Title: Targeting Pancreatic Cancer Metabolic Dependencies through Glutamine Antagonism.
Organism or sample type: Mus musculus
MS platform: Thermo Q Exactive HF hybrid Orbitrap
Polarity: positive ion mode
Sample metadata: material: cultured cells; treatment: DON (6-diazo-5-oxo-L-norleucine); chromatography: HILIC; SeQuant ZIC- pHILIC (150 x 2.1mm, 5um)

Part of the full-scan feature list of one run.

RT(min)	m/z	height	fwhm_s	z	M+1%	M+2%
3.87	847.6586	4.5e4	29	-	-	-
3.87	182.0089	3.7e4	20	-	-	-
3.89	78.0874	1.2e5	5	-	-	-
3.89	103.9556	1.1e5	44	-	-	-
3.89	488.0518	8.9e4	13	-	-	-
3.89	130.0862	8.3e4	35	-	-	-
3.89	646.6115	7.7e4	83	1	57	-
3.89	168.1228	6.8e4	25	-	-	-
3.89	78.1104	5.7e4	16	-	-	-
3.89	419.3142	5.1e4	90	-	-	-
3.89	823.6587	4.1e4	19	-	-	-
3.89	825.6548	4.0e4	25	-	-	-
3.89	352.3201	3.9e4	45	-	-	-
3.89	170.0962	3.5e4	25	-	-	-
3.89	97.0764	3.5e4	19	-	-	-
3.89	971.6687	3.3e4	47	-	-	-
3.89	415.0413	3.2e4	24	-	-	-
3.91	78.0989	1.4e5	13	-	-	-
3.91	78.0760	9.6e4	7	-	-	-
3.91	817.6481	8.8e4	141	-	-	-
3.91	445.1637	5.6e4	44	-	-	-
3.91	78.1106	5.4e4	20	-	-	-
3.91	204.0687	2.9e4	15	-	-	-
3.93	173.1646	5.2e4	51	-	-	-
3.93	129.0658	3.7e4	9	-	-	-
3.93	631.6197	3.2e4	18	-	-	-
3.95	122.0126	1.7e5	14	-	-	-
3.95	78.0765	1.1e5	13	-	-	-
3.95	207.0042	4.9e4	12	-	-	-
3.95	143.0813	4.2e4	70	-	-	-
3.95	152.0996	3.1e4	16	-	-	-
3.98	122.0348	1.2e5	19	-	-	-
3.98	151.0321	3.4e4	12	-	-	-
3.98	735.6047	3.3e4	12	-	-	-
3.98	318.1692	3.2e4	28	-	-	-
3.98	353.2061	3.1e4	10	-	-	-
3.98	128.0705	3.0e4	8	-	-	-
4.00	78.0994	1.2e5	13	-	-	-
4.00	748.5779	5.6e4	9	-	-	-
4.00	192.0686	5.4e4	26	-	-	-
4.00	78.0655	4.7e4	29	-	-	-
4.00	821.6207	3.0e4	18	-	-	-
4.00	629.5483	3.0e4	13	-	-	-
4.02	122.0137	1.6e5	9	-	-	-
4.02	206.1384	3.8e4	14	-	-	-
4.02	184.9916	3.4e4	20	-	-	-
4.02	244.1902	3.3e4	38	-	-	-
4.02	271.3182	3.2e4	34	-	-	-
4.02	844.6744	2.9e4	13	-	-	-
4.04	515.4115	3.1e4	17	-	-	-
4.04	115.0947	3.0e4	17	-	-	-
4.06	122.0148	1.5e5	5	-	-	-
4.06	249.1843	4.2e4	37	-	-	-
4.06	124.0393	3.8e4	10	-	-	-
4.06	366.2097	3.1e4	17	-	-	-
4.06	110.0601	3.1e4	40	-	-	-
4.06	150.0265	2.9e4	26	-	-	-
4.08	178.0288	2.3e5	33	-	-	-
4.08	78.0778	9.4e4	12	-	-	-
4.08	134.0810	5.8e4	20	-	-	-
4.08	137.0707	5.6e4	21	-	-	-
4.08	144.0653	5.2e4	51	-	-	-
4.08	332.3301	4.3e4	54	-	-	-
4.08	121.9959	3.9e4	27	-	-	-
4.10	86.0605	1.5e5	21	-	-	-
4.10	78.0995	1.1e5	16	-	-	-
4.10	748.5792	6.0e4	58	-	-	-
4.10	151.0612	5.4e4	66	-	-	-
4.10	183.0043	5.2e4	39	-	-	-
4.10	603.5331	3.9e4	26	-	-	-
4.10	170.0962	3.2e4	28	-	-	-
4.10	244.1327	3.2e4	33	-	-	-
4.13	298.0961	1.5e5	31	-	-	-
4.13	78.0879	1.1e5	12	-	-	-
4.13	78.0763	1.1e5	5	-	-	-
4.13	302.3045	8.6e4	63	-	-	-
4.13	355.0625	8.0e4	21	-	-	-
4.13	563.5384	3.3e4	19	-	-	-
4.15	122.0154	1.3e5	8	-	-	-
4.15	182.0401	4.2e4	21	-	-	-
4.15	211.1185	4.0e4	13	-	-	-
4.15	331.0011	3.5e4	13	-	-	-
4.15	640.5859	3.3e4	27	-	-	-
4.15	149.0595	3.0e4	13	-	-	-
4.17	121.9908	1.1e5	20	-	-	-
4.17	204.0870	4.3e4	68	-	-	-
4.17	148.0425	3.4e4	13	-	-	-
4.17	347.2416	2.9e4	14	-	-	-
4.17	242.2836	2.9e4	16	-	-	-
4.20	78.0764	1.2e5	5	-	-	-
4.20	181.1081	1.0e5	27	-	-	-
4.22	78.1002	9.4e4	12	-	-	-
4.22	101.0712	3.1e4	12	-	-	-
4.24	237.9106	6.7e4	126	-	-	-
4.24	674.6273	4.7e4	32	-	-	-
4.24	310.0410	2.9e4	8	-	-	-
4.26	122.0137	2.1e5	9	-	-	-
4.29	123.0065	1.1e5	11	-	-	-
4.29	400.2431	1.0e5	150	-	-	-
4.29	279.0902	9.4e4	26	-	-	-
